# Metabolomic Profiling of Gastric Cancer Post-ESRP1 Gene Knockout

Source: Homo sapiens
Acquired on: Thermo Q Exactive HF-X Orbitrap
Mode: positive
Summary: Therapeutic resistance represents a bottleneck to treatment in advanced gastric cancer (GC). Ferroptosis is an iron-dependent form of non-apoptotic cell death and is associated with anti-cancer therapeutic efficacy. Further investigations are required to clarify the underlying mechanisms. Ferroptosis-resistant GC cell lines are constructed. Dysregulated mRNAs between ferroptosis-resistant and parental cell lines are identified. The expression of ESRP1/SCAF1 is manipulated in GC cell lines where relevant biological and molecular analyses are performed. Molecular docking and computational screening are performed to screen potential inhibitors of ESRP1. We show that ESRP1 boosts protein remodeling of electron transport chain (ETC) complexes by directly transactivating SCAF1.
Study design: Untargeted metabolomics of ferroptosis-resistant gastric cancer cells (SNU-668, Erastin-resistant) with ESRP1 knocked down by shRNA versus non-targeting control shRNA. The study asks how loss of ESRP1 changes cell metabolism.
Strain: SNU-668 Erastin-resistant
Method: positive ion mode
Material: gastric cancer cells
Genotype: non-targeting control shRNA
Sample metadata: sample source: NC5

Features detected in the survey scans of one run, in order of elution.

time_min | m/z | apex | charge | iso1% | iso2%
0.44 | 300.8623 | 2.6e6 | - | - | -
0.44 | 124.9227 | 2.3e6 | - | - | -
0.44 | 185.0687 | 2.3e6 | - | - | -
0.44 | 223.0244 | 2.1e6 | - | - | -
0.44 | 199.0841 | 1.9e6 | - | - | -
0.44 | 186.9119 | 1.6e6 | - | - | -
0.44 | 316.8360 | 1.5e6 | - | - | -
0.44 | 284.8883 | 1.5e6 | - | - | -
0.44 | 155.0789 | 1.3e6 | - | - | -
0.44 | 202.8857 | 1.3e6 | - | - | -
0.44 | 384.8439 | 1.3e6 | - | - | -
0.44 | 290.8754 | 1.2e6 | - | - | -
0.44 | 348.8251 | 9.6e5 | - | - | -
0.44 | 352.8968 | 7.9e5 | - | - | -
0.44 | 338.8176 | 7.7e5 | - | - | -
0.44 | 108.9489 | 7.6e5 | - | - | -
0.44 | 122.9246 | 1.4e7 | - | - | -
0.44 | 232.8963 | 1.1e7 | - | - | -
0.44 | 216.9225 | 7.2e6 | - | - | -
0.44 | 248.8702 | 7.0e6 | - | - | -
0.44 | 296.0242 | 6.2e6 | - | - | -
0.44 | 212.8516 | 5.3e6 | - | - | -
0.44 | 200.0405 | 4.8e6 | - | - | -
0.44 | 234.8935 | 4.2e6 | - | - | -
0.44 | 216.0143 | 4.1e6 | - | - | -
0.44 | 183.1103 | 4.0e6 | - | - | -
0.44 | 238.8622 | 3.7e6 | - | - | -
0.44 | 264.8441 | 3.7e6 | - | - | -
0.44 | 189.1596 | 3.6e6 | - | - | -
0.44 | 198.8759 | 3.0e6 | - | - | -
0.44 | 250.8675 | 2.9e6 | - | - | -
0.44 | 306.8492 | 2.4e6 | - | - | -
0.44 | 322.8231 | 2.4e6 | - | - | -
0.44 | 218.9195 | 2.3e6 | - | - | -
0.44 | 79.9902 | 1.9e6 | - | - | -
0.44 | 266.8415 | 1.9e6 | - | - | -
0.44 | 222.8883 | 1.8e6 | - | - | -
0.44 | 300.8834 | 1.6e6 | - | - | -
0.44 | 358.8206 | 1.2e6 | - | - | -
0.44 | 260.8441 | 1.2e6 | - | - | -
0.44 | 374.8362 | 1.2e6 | - | - | -
0.44 | 308.8465 | 9.2e5 | - | - | -
0.44 | 244.8703 | 8.7e5 | - | - | -
0.45 | 245.2332 | 1.1e7 | - | - | -
0.45 | 98.9190 | 9.1e6 | - | - | -
0.45 | 168.9635 | 7.4e6 | - | - | -
0.45 | 274.0421 | 6.7e6 | - | - | -
0.45 | 82.9454 | 5.4e6 | - | - | -
0.45 | 311.9979 | 4.4e6 | 1 | 9 | -
0.45 | 222.8675 | 3.7e6 | - | - | -
0.45 | 348.0786 | 3.7e6 | - | - | -
0.45 | 238.8414 | 3.2e6 | - | - | -
0.45 | 254.8360 | 3.1e6 | - | - | -
0.45 | 224.8646 | 3.0e6 | - | - | -
0.45 | 184.9375 | 2.8e6 | - | - | -
0.45 | 116.8910 | 2.7e6 | - | - | -
0.45 | 240.8387 | 2.5e6 | - | - | -
0.45 | 290.0159 | 2.3e6 | - | - | -
0.45 | 254.8153 | 2.3e6 | - | - | -
0.45 | 296.8206 | 2.1e6 | - | - | -
0.45 | 120.0033 | 1.9e6 | - | - | -
0.45 | 181.9614 | 1.8e6 | - | - | -
0.45 | 240.8593 | 1.8e6 | - | - | -
0.45 | 312.7944 | 1.7e6 | - | - | -
0.45 | 256.8125 | 1.6e6 | - | - | -
0.45 | 223.9459 | 1.6e6 | - | - | -
0.45 | 314.7916 | 1.5e6 | - | - | -
0.45 | 206.8937 | 1.4e6 | - | - | -
0.45 | 256.8332 | 1.4e6 | - | - | -
0.45 | 207.9721 | 1.3e6 | - | - | -
0.45 | 255.1353 | 1.3e6 | - | - | -
0.45 | 208.8907 | 1.2e6 | - | - | -
0.45 | 172.8515 | 1.2e6 | - | - | -
0.45 | 298.8177 | 1.2e6 | - | - | -
0.45 | 148.9352 | 1.2e6 | - | - | -
0.45 | 246.0088 | 1.1e6 | - | - | -
0.45 | 265.0089 | 9.2e5 | - | - | -
0.45 | 214.8497 | 8.9e5 | - | - | -
0.45 | 192.9984 | 7.9e6 | - | - | -
0.45 | 301.9692 | 6.4e6 | - | - | -
0.45 | 150.0136 | 5.6e6 | - | - | -
0.45 | 178.0585 | 5.5e6 | - | - | -
0.45 | 100.0760 | 5.5e6 | - | - | -
0.45 | 165.9876 | 4.8e6 | - | - | -
0.45 | 285.9953 | 4.8e6 | - | - | -
0.45 | 219.0262 | 3.6e6 | - | - | -
0.45 | 210.1574 | 3.2e6 | - | - | -
0.45 | 259.9846 | 3.0e6 | - | - | -
0.45 | 134.0188 | 2.7e6 | - | - | -
0.45 | 303.9664 | 2.5e6 | - | - | -
0.45 | 208.9722 | 2.5e6 | - | - | -
0.45 | 317.9431 | 2.5e6 | - | - | -
0.45 | 170.8541 | 2.1e6 | - | - | -
0.45 | 287.9923 | 1.6e6 | - | - | -
0.45 | 149.9926 | 1.5e6 | - | - | -
0.45 | 215.9643 | 1.4e6 | - | - | -
0.45 | 201.9640 | 1.2e6 | - | - | -
0.45 | 189.1729 | 1.2e6 | - | - | -
0.45 | 274.8386 | 1.1e6 | - | - | -
0.45 | 200.9114 | 1.0e6 | - | - | -
0.45 | 282.8231 | 9.8e5 | - | - | -
0.45 | 328.7685 | 9.4e5 | - | - | -
0.45 | 273.9225 | 8.8e5 | - | - | -
0.45 | 239.9197 | 8.5e5 | - | - | -
0.45 | 372.7498 | 8.4e5 | - | - | -
0.45 | 138.9064 | 8.1e5 | - | - | -
0.46 | 175.1188 | 9.3e6 | - | - | -
0.46 | 264.0134 | 6.7e6 | - | - | -
0.46 | 203.0523 | 6.4e6 | 1 | 10 | -
0.46 | 279.9872 | 5.8e6 | - | - | -
0.46 | 146.9816 | 5.7e6 | - | - | -
0.46 | 194.0325 | 4.1e6 | - | - | -
0.46 | 191.0401 | 3.8e6 | - | - | -
0.46 | 207.0139 | 3.4e6 | - | - | -
0.46 | 178.0084 | 3.3e6 | - | - | -
0.46 | 193.9824 | 2.7e6 | - | - | -
0.46 | 281.9844 | 2.1e6 | - | - | -
0.46 | 266.0103 | 1.9e6 | - | - | -
0.46 | 222.9878 | 1.2e6 | - | - | -
0.46 | 359.9276 | 1.2e6 | - | - | -
0.46 | 290.8126 | 1.2e6 | - | - | -
0.46 | 421.9274 | 1.1e6 | - | - | -
0.46 | 199.9904 | 1.0e6 | - | - | -
0.46 | 419.8830 | 9.6e5 | - | - | -
0.46 | 319.9400 | 9.6e5 | - | - | -
0.46 | 260.0266 | 8.6e5 | - | - | -
0.46 | 276.8357 | 8.1e5 | - | - | -
0.46 | 151.0476 | 7.9e5 | - | - | -
0.47 | 243.1830 | 1.0e7 | - | - | -
0.47 | 169.0581 | 9.5e6 | 1 | 10 | -
0.47 | 171.0164 | 9.4e6 | - | - | -
0.47 | 185.0321 | 9.3e6 | - | - | -
0.47 | 110.0715 | 8.4e6 | - | - | -
0.47 | 142.0473 | 6.7e6 | - | - | -
0.47 | 341.9873 | 5.6e6 | - | - | -
0.47 | 207.9980 | 5.0e6 | - | - | -
0.47 | 156.0266 | 4.7e6 | - | - | -
0.47 | 164.0292 | 4.6e6 | - | - | -
0.47 | 245.1799 | 4.1e6 | 1 | 17 | -
0.47 | 347.9953 | 3.7e6 | - | - | -
0.47 | 367.1385 | 3.7e6 | - | - | -
0.47 | 363.9689 | 3.6e6 | - | - | -
0.47 | 180.0031 | 3.2e6 | - | - | -
0.47 | 221.0182 | 3.1e6 | - | - | -
0.47 | 82.0655 | 2.8e6 | - | - | -
0.47 | 164.0082 | 2.6e6 | - | - | -
0.47 | 128.0318 | 2.1e6 | - | - | -
0.47 | 338.0497 | 1.9e6 | - | - | -
0.47 | 389.1203 | 1.5e6 | - | - | -
0.47 | 172.0005 | 1.3e6 | - | - | -
0.47 | 163.0713 | 1.3e6 | - | - | -
0.47 | 379.9428 | 1.2e6 | - | - | -
0.47 | 357.9612 | 1.2e6 | - | - | -
0.47 | 158.0213 | 1.0e6 | - | - | -
0.47 | 354.0238 | 1.0e6 | - | - | -
0.47 | 303.9121 | 9.5e5 | - | - | -
0.47 | 74.0242 | 9.3e5 | - | - | -
0.47 | 236.9920 | 9.2e5 | - | - | -
0.47 | 483.9281 | 8.1e5 | - | - | -
0.47 | 212.0639 | 7.5e5 | - | - | -
0.48 | 84.0448 | 1.4e7 | - | - | -
0.48 | 102.0552 | 9.7e6 | - | - | -
0.48 | 192.0240 | 7.0e6 | - | - | -
0.48 | 74.0605 | 5.9e6 | - | - | -
0.48 | 186.0161 | 4.8e6 | - | - | -
0.48 | 221.1856 | 4.0e6 | - | - | -
0.48 | 88.0397 | 2.2e6 | - | - | -
0.48 | 461.9456 | 1.6e6 | - | - | -
0.48 | 400.0500 | 1.5e6 | - | - | -
0.48 | 152.0317 | 1.5e6 | - | - | -
0.48 | 229.9801 | 1.5e6 | - | - | -
0.48 | 116.0343 | 1.5e6 | - | - | -
0.48 | 311.9823 | 1.3e6 | - | - | -
0.48 | 327.9562 | 1.2e6 | - | - | -
0.48 | 333.9641 | 1.2e6 | - | - | -
0.48 | 177.0997 | 1.2e6 | - | - | -
0.48 | 223.9718 | 1.2e6 | - | - | -
0.48 | 176.8939 | 1.2e6 | - | - | -
0.48 | 375.0888 | 1.1e6 | - | - | -
0.48 | 290.1453 | 1.1e6 | - | - | -
0.48 | 245.9537 | 1.1e6 | - | - | -
0.48 | 397.0714 | 1.0e6 | - | - | -
0.48 | 318.0428 | 9.9e5 | - | - | -
0.48 | 445.9716 | 9.8e5 | - | - | -
0.48 | 179.9821 | 9.4e5 | - | - | -
0.48 | 287.9383 | 9.4e5 | - | - | -
0.48 | 112.0371 | 8.7e5 | - | - | -
0.49 | 220.0665 | 1.3e7 | 1 | 7 | -
0.49 | 236.0404 | 1.0e7 | 1 | 7 | 16
0.49 | 365.1046 | 9.6e6 | 1 | 16 | -
0.49 | 381.0784 | 8.0e6 | 1 | 11 | -
0.49 | 113.0711 | 8.0e6 | - | - | -
0.49 | 189.1343 | 7.7e6 | - | - | -
0.49 | 174.8957 | 7.6e6 | - | - | -
0.49 | 118.0613 | 5.9e6 | - | - | -
0.49 | 137.0708 | 3.5e6 | - | - | -
0.49 | 252.0141 | 3.0e6 | - | - | -
0.49 | 250.0930 | 2.5e6 | - | - | -
0.49 | 298.0961 | 2.2e6 | - | - | -
0.49 | 355.9987 | 1.9e6 | - | - | -
